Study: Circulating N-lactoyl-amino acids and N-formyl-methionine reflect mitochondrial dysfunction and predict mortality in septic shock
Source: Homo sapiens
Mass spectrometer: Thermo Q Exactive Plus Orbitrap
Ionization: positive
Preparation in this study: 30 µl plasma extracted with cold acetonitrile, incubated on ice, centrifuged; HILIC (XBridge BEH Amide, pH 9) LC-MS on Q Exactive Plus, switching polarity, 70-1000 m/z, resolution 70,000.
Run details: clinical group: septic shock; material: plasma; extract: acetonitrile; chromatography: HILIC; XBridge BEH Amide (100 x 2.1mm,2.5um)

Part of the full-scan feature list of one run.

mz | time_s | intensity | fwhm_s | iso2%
208.048 | 334 | 3.1e6 | 8 | 7
207.989 | 334 | 2.9e6 | 6 | -
173.052 | 335 | 7.8e6 | 6 | -
96.928 | 335 | 5.1e6 | 12 | -
193.038 | 335 | 1.8e6 | 5 | -
94.930 | 336 | 3.2e7 | 8 | -
114.032 | 337 | 3.1e7 | 5 | 8
307.102 | 337 | 2.8e6 | 5 | -
298.045 | 337 | 2.0e6 | 5 | -
200.068 | 338 | 1.3e8 | 5 | 7
209.125 | 338 | 1.2e8 | 6 | 7
140.995 | 338 | 9.1e6 | 5 | 6
370.230 | 338 | 5.5e6 | 5 | -
361.173 | 338 | 3.0e6 | 3 | -
379.286 | 338 | 2.4e6 | 5 | -
203.087 | 338 | 1.7e6 | 5 | -
332.274 | 340 | 5.9e6 | 5 | -
323.218 | 340 | 3.7e6 | 5 | -
195.977 | 340 | 2.8e6 | 5 | -
162.113 | 341 | 2.9e8 | 6 | 1
171.169 | 341 | 2.0e8 | 6 | 1
151.144 | 341 | 1.4e7 | 5 | -
76.076 | 341 | 1.2e7 | 8 | -
120.066 | 341 | 8.4e6 | 6 | -
165.131 | 341 | 3.7e6 | 6 | -
170.163 | 341 | 2.0e6 | 5 | -
265.112 | 342 | 9.4e7 | 5 | 4
102.091 | 342 | 2.3e7 | 8 | -
129.066 | 342 | 2.2e7 | 5 | -
122.071 | 342 | 2.1e7 | 5 | -
160.901 | 342 | 1.4e7 | 5 | -
153.158 | 342 | 1.2e7 | 5 | -
218.943 | 342 | 8.7e6 | 5 | -
144.048 | 342 | 7.1e6 | 5 | -
177.160 | 342 | 6.9e6 | 3 | -
203.176 | 342 | 3.6e6 | 7 | -
84.081 | 342 | 2.0e6 | 7 | -
202.969 | 343 | 1.7e7 | 5 | 7
184.095 | 343 | 1.6e7 | 8 | -
120.966 | 343 | 1.2e7 | 6 | -
193.151 | 343 | 1.0e7 | 9 | -
173.030 | 343 | 7.5e6 | 3 | -
242.962 | 343 | 5.6e6 | 5 | -
308.933 | 343 | 5.1e6 | 5 | -
151.048 | 343 | 3.4e6 | 3 | -
98.058 | 343 | 3.1e6 | 5 | -
164.029 | 343 | 3.1e6 | 5 | -
284.972 | 344 | 3.6e7 | 6 | 7
366.975 | 344 | 1.1e7 | 6 | -
448.978 | 344 | 7.6e6 | 7 | 7
191.114 | 344 | 7.5e6 | 5 | -
530.982 | 344 | 4.2e6 | 6 | 7
175.140 | 344 | 3.0e6 | 5 | -
266.098 | 344 | 2.3e6 | 10 | -
612.984 | 344 | 2.3e6 | 6 | -
390.936 | 344 | 2.1e6 | 6 | -
275.154 | 344 | 2.1e6 | 9 | -
137.029 | 344 | 1.8e6 | 6 | -
337.036 | 344 | 1.6e6 | 5 | -
124.073 | 345 | 1.5e7 | 8 | -
122.010 | 345 | 1.2e7 | 5 | -
286.016 | 345 | 8.5e6 | 6 | -
140.047 | 345 | 5.0e6 | 8 | 8
284.009 | 345 | 5.0e6 | 6 | -
450.022 | 345 | 2.5e6 | 6 | -
532.025 | 345 | 2.4e6 | 6 | -
368.019 | 345 | 2.1e6 | 6 | -
448.015 | 345 | 1.7e6 | 5 | -
269.012 | 347 | 2.6e6 | 17 | -
731.996 | 347 | 2.0e6 | 17 | -
241.029 | 349 | 1.2e7 | 6 | -
323.032 | 349 | 6.8e6 | 6 | -
405.035 | 349 | 4.2e6 | 6 | -
569.041 | 349 | 1.6e6 | 6 | -
104.995 | 351 | 3.7e6 | 14 | -
229.155 | 352 | 1.1e7 | 6 | -
251.137 | 352 | 5.7e6 | 6 | -
267.111 | 352 | 3.5e6 | 5 | -
333.139 | 352 | 3.2e6 | 6 | -
365.105 | 352 | 2.2e6 | 6 | -
350.993 | 352 | 2.1e6 | 9 | -
191.040 | 355 | 4.2e7 | 5 | -
147.076 | 355 | 1.5e7 | 5 | -
355.046 | 355 | 1.3e7 | 6 | -
273.043 | 355 | 1.2e7 | 5 | -
130.050 | 355 | 1.0e7 | 5 | -
105.996 | 355 | 8.3e6 | 9 | -
437.049 | 355 | 6.6e6 | 6 | -
519.053 | 355 | 6.2e6 | 6 | -
601.055 | 355 | 4.6e6 | 7 | -
295.025 | 355 | 3.4e6 | 5 | -
683.059 | 355 | 2.7e6 | 6 | -
151.048 | 355 | 2.7e6 | 6 | -
213.022 | 355 | 2.5e6 | 5 | -
379.008 | 355 | 2.3e6 | 6 | -
186.989 | 355 | 2.0e6 | 32 | -
84.044 | 355 | 1.9e6 | 5 | -
461.011 | 355 | 1.9e6 | 5 | -
152.032 | 355 | 1.8e6 | 6 | -
765.062 | 355 | 1.8e6 | 5 | -
104.997 | 356 | 3.1e6 | 5 | -
178.059 | 357 | 2.7e6 | 7 | -
200.041 | 357 | 2.4e6 | 11 | -
156.077 | 357 | 2.1e6 | 13 | -
317.030 | 358 | 3.4e6 | 6 | -
153.024 | 359 | 8.5e6 | 7 | -
150.014 | 359 | 2.7e6 | 7 | -
235.027 | 359 | 1.9e6 | 6 | -
104.107 | 360 | 5.3e6 | 3 | -
177.025 | 360 | 2.9e6 | 7 | -
146.118 | 362 | 1.1e7 | 6 | -
168.100 | 362 | 3.9e6 | 6 | -
280.092 | 362 | 2.7e6 | 6 | -
250.103 | 362 | 2.5e6 | 6 | -
105.996 | 363 | 8.1e6 | 8 | -
104.996 | 365 | 2.8e6 | 26 | -
192.024 | 366 | 2.2e6 | 5 | -
198.085 | 366 | 2.1e6 | 6 | -
220.067 | 366 | 2.1e6 | 6 | -
214.006 | 366 | 1.9e6 | 6 | -
160.133 | 367 | 1.5e7 | 6 | -
332.952 | 367 | 6.4e6 | 26 | -
398.924 | 367 | 3.7e6 | 25 | -
104.989 | 367 | 2.7e6 | 22 | -
182.115 | 367 | 2.6e6 | 6 | -
264.119 | 367 | 2.3e6 | 6 | -
622.951 | 367 | 2.2e6 | 22 | -
603.931 | 367 | 1.7e6 | 18 | -
129.957 | 367 | 1.6e6 | 31 | -
226.988 | 368 | 6.2e7 | 33 | -
144.985 | 368 | 4.7e6 | 33 | -
376.942 | 368 | 2.2e6 | 26 | -
458.945 | 368 | 2.1e6 | 25 | -
539.470 | 368 | 1.9e6 | 15 | -
104.992 | 370 | 4.0e8 | 31 | -
480.927 | 370 | 4.6e6 | 20 | -
254.983 | 370 | 3.3e6 | 32 | -
390.994 | 370 | 2.2e6 | 32 | -
578.961 | 370 | 2.0e6 | 25 | -
703.476 | 370 | 1.6e6 | 9 | -
497.967 | 371 | 6.3e6 | 10 | -
644.933 | 371 | 5.0e6 | 20 | -
726.936 | 371 | 4.1e6 | 23 | -
808.939 | 371 | 3.7e6 | 21 | -
550.950 | 371 | 3.6e6 | 14 | -
485.987 | 371 | 3.2e6 | 9 | -
714.956 | 371 | 2.8e6 | 10 | -
468.946 | 371 | 2.2e6 | 20 | -
685.934 | 371 | 1.8e6 | 17 | -
621.474 | 371 | 1.7e6 | 9 | -
268.999 | 372 | 5.3e8 | 32 | 1
186.995 | 372 | 2.8e8 | 33 | 1
351.001 | 372 | 1.6e8 | 32 | 2
433.005 | 372 | 1.2e8 | 10 | 2
515.008 | 372 | 7.9e7 | 9 | 3
292.960 | 372 | 6.2e7 | 33 | 2
597.011 | 372 | 4.3e7 | 9 | 4
374.963 | 372 | 3.5e7 | 32 | 3
538.969 | 372 | 3.1e7 | 14 | 3
679.014 | 372 | 2.6e7 | 9 | 4
456.966 | 372 | 2.5e7 | 31 | 2
620.972 | 372 | 2.2e7 | 10 | 4
761.017 | 372 | 1.6e7 | 9 | 5
702.975 | 372 | 1.5e7 | 10 | 3
146.019 | 372 | 1.4e7 | 34 | -
784.978 | 372 | 1.2e7 | 9 | 2
526.988 | 372 | 1.1e7 | 9 | -
567.990 | 372 | 9.8e6 | 9 | -
843.020 | 372 | 8.6e6 | 9 | 8
608.991 | 372 | 7.4e6 | 9 | -
866.981 | 372 | 6.9e6 | 9 | 3
579.970 | 372 | 5.8e6 | 10 | -
649.993 | 372 | 5.5e6 | 9 | -
562.930 | 372 | 4.6e6 | 21 | -
690.994 | 372 | 4.5e6 | 8 | -
661.973 | 372 | 4.2e6 | 9 | -
925.023 | 372 | 4.0e6 | 9 | 7
509.948 | 372 | 3.7e6 | 18 | -
731.996 | 372 | 3.7e6 | 7 | -
743.976 | 372 | 3.5e6 | 9 | -
516.987 | 372 | 3.5e6 | 28 | -
632.952 | 372 | 3.4e6 | 15 | -
948.984 | 372 | 3.4e6 | 9 | -
227.991 | 372 | 2.9e6 | 31 | -
568.491 | 372 | 2.8e6 | 7 | -
772.998 | 372 | 2.7e6 | 7 | -
755.957 | 372 | 2.6e6 | 10 | -
527.490 | 372 | 2.6e6 | 9 | -
472.997 | 372 | 2.4e6 | 28 | -
540.948 | 372 | 2.4e6 | 23 | -
825.980 | 372 | 2.3e6 | 9 | -
609.493 | 372 | 2.1e6 | 8 | -
890.942 | 372 | 2.0e6 | 16 | -
796.959 | 372 | 2.0e6 | 10 | -
580.472 | 372 | 1.8e6 | 9 | -
878.962 | 372 | 1.8e6 | 9 | -
691.496 | 372 | 1.8e6 | 8 | -
813.999 | 372 | 1.6e6 | 7 | -
591.951 | 373 | 3.4e6 | 20 | -
673.954 | 373 | 3.2e6 | 18 | -
496.958 | 373 | 3.2e6 | 26 | -
104.996 | 373 | 2.7e6 | 10 | -
650.494 | 373 | 2.1e6 | 8 | -
837.960 | 373 | 1.7e6 | 9 | -
907.983 | 373 | 1.6e6 | 8 | -
414.955 | 374 | 3.0e6 | 22 | -
104.992 | 375 | 3.9e8 | 8 | -
128.954 | 375 | 1.5e8 | 36 | -
265.112 | 375 | 3.1e7 | 6 | 5
250.949 | 375 | 1.3e7 | 25 | -
316.921 | 375 | 4.5e6 | 21 | -
210.957 | 375 | 3.7e6 | 26 | -
281.107 | 376 | 5.1e7 | 5 | 4
144.048 | 376 | 1.1e7 | 5 | 5
122.071 | 376 | 9.7e6 | 6 | -
160.133 | 376 | 7.1e6 | 6 | -
234.918 | 376 | 5.9e6 | 5 | -
168.946 | 376 | 4.2e6 | 5 | -
274.910 | 376 | 2.7e6 | 5 | -
138.066 | 376 | 2.2e6 | 5 | -
146.118 | 376 | 2.1e6 | 5 | -
192.074 | 378 | 2.0e6 | 6 | -
286.101 | 378 | 1.9e6 | 5 | -
203.053 | 379 | 1.2e7 | 7 | 1
178.059 | 379 | 7.8e6 | 13 | -
264.119 | 379 | 4.2e6 | 6 | -
169.058 | 379 | 2.0e6 | 3 | -
198.085 | 379 | 1.8e6 | 7 | -
315.068 | 380 | 8.2e7 | 6 | 13
337.049 | 380 | 3.7e7 | 6 | 13
359.031 | 380 | 1.4e7 | 6 | 13
365.106 | 380 | 1.3e7 | 6 | 3
170.093 | 380 | 1.3e7 | 16 | -
381.013 | 380 | 5.0e6 | 6 | 11
629.127 | 380 | 2.1e6 | 4 | 32
651.109 | 380 | 2.0e6 | 4 | 35
293.098 | 381 | 2.1e6 | 6 | -
169.058 | 381 | 1.9e6 | 5 | -
377.146 | 382 | 6.8e6 | 5 | 2
156.077 | 383 | 2.2e7 | 16 | -
110.071 | 383 | 3.4e6 | 16 | -
372.190 | 387 | 1.7e6 | 11 | -
393.120 | 388 | 1.7e6 | 10 | -
276.119 | 392 | 1.9e6 | 6 | 2
298.053 | 392 | 1.7e6 | 10 | 8
293.098 | 393 | 1.6e8 | 6 | 2
235.093 | 393 | 1.6e7 | 7 | 1
142.939 | 393 | 4.0e6 | 7 | -
160.060 | 393 | 3.0e6 | 6 | -
249.108 | 393 | 2.7e6 | 7 | -
262.888 | 393 | 2.1e6 | 7 | -
229.118 | 395 | 7.2e6 | 10 | -
143.118 | 395 | 2.0e6 | 10 | -
147.077 | 397 | 5.6e6 | 11 | -
130.050 | 397 | 3.7e6 | 11 | -
156.077 | 398 | 2.0e7 | 5 | -
170.093 | 398 | 1.3e7 | 6 | -
110.071 | 398 | 3.0e6 | 5 | -
365.174 | 398 | 1.8e6 | 7 | -
351.159 | 399 | 3.6e6 | 5 | -
315.080 | 400 | 2.4e8 | 23 | 2
189.087 | 401 | 1.1e7 | 10 | -
187.071 | 401 | 3.3e6 | 6 | -
293.098 | 403 | 1.4e9 | 7 | 2
102.055 | 403 | 3.5e6 | 6 | -
331.045 | 404 | 2.7e8 | 6 | 2
623.135 | 404 | 2.9e7 | 5 | 6
661.082 | 404 | 2.6e7 | 5 | 5
160.060 | 404 | 2.5e7 | 6 | 1
372.071 | 404 | 1.7e7 | 6 | 2
132.066 | 404 | 1.0e7 | 7 | -
247.093 | 404 | 8.7e6 | 8 | -
496.064 | 404 | 8.4e6 | 5 | -
391.066 | 404 | 6.3e6 | 6 | -
335.038 | 404 | 5.7e6 | 6 | -
186.539 | 404 | 2.5e6 | 6 | -
953.173 | 404 | 1.9e6 | 5 | -
353.027 | 405 | 4.0e6 | 7 | -
293.125 | 405 | 1.9e6 | 9 | -
331.054 | 412 | 7.7e6 | 17 | -
337.172 | 415 | 7.2e6 | 6 | 2
343.192 | 415 | 2.6e6 | 6 | -
189.087 | 418 | 4.1e6 | 6 | -
118.086 | 418 | 1.7e6 | 462 | -
156.077 | 419 | 3.5e6 | 11 | -
295.150 | 419 | 2.7e6 | 7 | -
346.010 | 419 | 2.4e6 | 32 | -
309.166 | 424 | 2.5e6 | 6 | 2
156.077 | 425 | 6.0e6 | 6 | 1
147.077 | 426 | 2.4e6 | 23 | -
241.031 | 427 | 8.7e6 | 12 | 9
130.050 | 427 | 1.7e6 | 24 | -
263.013 | 427 | 1.6e6 | 19 | -
196.118 | 434 | 3.0e8 | 11 | 1
178.107 | 434 | 1.9e6 | 11 | -
156.077 | 446 | 4.6e6 | 20 | -
203.151 | 453 | 4.0e7 | 11 | -
156.077 | 469 | 3.6e6 | 15 | -
170.093 | 469 | 2.2e6 | 46 | -
189.135 | 476 | 3.6e6 | 10 | -
205.155 | 481 | 4.2e6 | 12 | -
130.098 | 484 | 4.6e6 | 15 | -
127.098 | 484 | 2.6e6 | 7 | -
197.101 | 484 | 2.4e6 | 13 | -
175.119 | 487 | 2.1e8 | 21 | -
176.117 | 487 | 3.1e6 | 19 | -
246.181 | 487 | 2.2e6 | 8 | -
161.129 | 491 | 1.2e7 | 13 | 1
189.160 | 492 | 3.1e7 | 11 | -
147.113 | 492 | 2.2e7 | 17 | -
130.086 | 492 | 9.9e6 | 16 | -
84.081 | 492 | 3.1e6 | 15 | -
133.097 | 493 | 1.1e7 | 46 | -
116.071 | 493 | 1.1e7 | 46 | 1
169.095 | 493 | 1.7e6 | 11 | -
115.087 | 498 | 2.6e6 | 46 | -
175.144 | 512 | 6.3e6 | 4 | -
175.144 | 514 | 9.1e6 | 9 | -
315.080 | 551 | 1.7e7 | 77 | 2
346.010 | 551 | 4.0e6 | 70 | -
293.098 | 551 | 3.5e6 | 62 | 2
239.001 | 845 | 1.7e6 | 90 | -
276.196 | 855 | 1.7e6 | 6 | -
256.300 | 884 | 3.5e6 | 12 | 2
130.159 | 906 | 3.0e6 | 7 | -
